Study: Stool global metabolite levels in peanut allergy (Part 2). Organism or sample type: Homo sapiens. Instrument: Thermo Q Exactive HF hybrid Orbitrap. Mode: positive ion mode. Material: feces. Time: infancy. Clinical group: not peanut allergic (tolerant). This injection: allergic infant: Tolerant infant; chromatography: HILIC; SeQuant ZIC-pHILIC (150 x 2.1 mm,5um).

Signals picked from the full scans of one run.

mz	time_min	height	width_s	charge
266.1863	14.85	1.6e5	10	-
145.1034	14.87	7.1e5	6	-
437.2407	14.87	3.2e5	16	1
145.0705	14.87	2.1e5	13	-
217.1550	14.87	1.3e5	9	-
144.9827	14.89	3.7e5	18	-
248.1380	14.89	2.8e5	8	-
129.1108	14.89	2.5e5	8	-
398.2021	14.89	1.7e5	8	-
354.2844	14.89	1.6e5	19	-
116.1074	14.89	1.5e5	7	-
332.0870	14.89	1.4e5	9	-
145.5175	14.89	1.3e5	25	-
208.6532	14.91	1.7e5	20	-
101.1079	14.91	1.5e5	7	-
180.1020	14.94	2.4e5	20	-
148.0968	14.94	2.4e5	29	-
145.1514	14.96	2.6e5	21	-
129.1107	14.98	2.4e5	14	-
150.0915	14.98	2.0e5	31	-
100.0762	14.98	2.0e5	6	-
437.2448	14.98	2.0e5	9	-
145.5488	14.98	1.6e5	17	-
164.9208	14.98	1.4e5	16	-
212.0830	15.00	5.7e5	7	-
144.7189	15.00	3.3e5	12	-
145.5503	15.00	2.9e5	19	-
101.1080	15.00	1.4e5	5	-
142.9390	15.02	3.0e5	18	-
144.7204	15.02	1.6e5	22	-
144.1027	15.04	1.9e5	11	-
242.1621	15.04	1.8e5	23	-
289.2580	15.04	1.2e5	14	-
242.1601	15.06	1.8e5	27	-
103.1235	15.06	1.6e5	19	-
144.7514	15.06	1.4e5	29	-
166.1077	15.06	1.3e5	29	-
289.2610	15.06	1.2e5	15	-
196.1168	15.12	2.7e5	15	-
144.9828	15.14	3.2e5	14	-
205.1554	15.14	1.9e5	29	-
152.1285	15.16	3.2e5	34	-
163.1333	15.16	2.2e5	11	-
167.1158	15.16	1.5e5	9	-
327.0065	15.16	1.2e5	5	-
118.0867	15.18	4.6e5	29	-
234.1215	15.18	3.1e5	22	-
129.1109	15.18	1.3e5	9	-
209.1291	15.20	8.2e5	13	1
90.0921	15.20	1.9e5	10	-
83.0610	15.24	6.1e5	52	-
180.1024	15.24	3.2e5	22	1
398.2017	15.24	1.6e5	33	1
146.9805	15.27	3.0e5	39	-
168.0295	15.27	1.8e5	23	-
90.0918	15.29	2.0e5	31	-
224.1390	15.29	1.8e5	27	-
171.1496	15.29	1.7e5	15	-
180.1021	15.31	3.1e5	22	-
398.2059	15.31	1.2e5	31	1
72.0815	15.33	4.9e5	13	-
145.1657	15.33	3.4e5	6	-
145.1030	15.33	2.9e5	6	1
161.1287	15.33	2.4e5	18	-
226.0948	15.33	1.8e5	17	-
89.0716	15.33	1.4e5	10	-
260.1981	15.33	1.4e5	13	-
120.1024	15.33	1.3e5	24	-
144.9826	15.35	4.7e5	47	-
214.1542	15.35	3.2e5	25	1
210.1243	15.35	2.9e5	18	1
97.9920	15.35	2.3e5	39	-
77.0797	15.35	1.5e5	25	-
74.0608	15.35	1.4e5	39	-
242.1488	15.37	6.4e5	22	-
131.0906	15.37	4.9e5	6	-
200.1393	15.37	4.1e5	16	-
104.0712	15.37	3.8e5	32	-
234.0780	15.37	2.0e5	32	-
224.1401	15.37	1.8e5	24	1
123.0408	15.37	1.3e5	22	-
131.1450	15.40	4.9e5	9	-
92.0713	15.40	2.5e5	26	-
131.1459	15.42	6.4e5	6	-
163.1333	15.44	1.4e5	16	-
260.1955	15.44	1.3e5	18	-
131.1721	15.46	1.7e5	6	-
121.0653	15.46	1.4e5	12	-
229.1368	15.46	1.3e5	18	-
242.1505	15.48	6.3e5	24	1
195.1134	15.48	6.2e5	8	-
200.1401	15.48	3.5e5	14	-
214.1556	15.48	3.4e5	30	1
252.1692	15.48	1.8e5	31	1
163.1333	15.50	2.0e5	12	-
210.1245	15.50	1.8e5	16	1
161.1289	15.50	1.5e5	13	-
213.1434	15.55	7.7e5	10	-
228.1350	15.55	7.7e5	10	-
104.0712	15.55	2.4e5	5	-
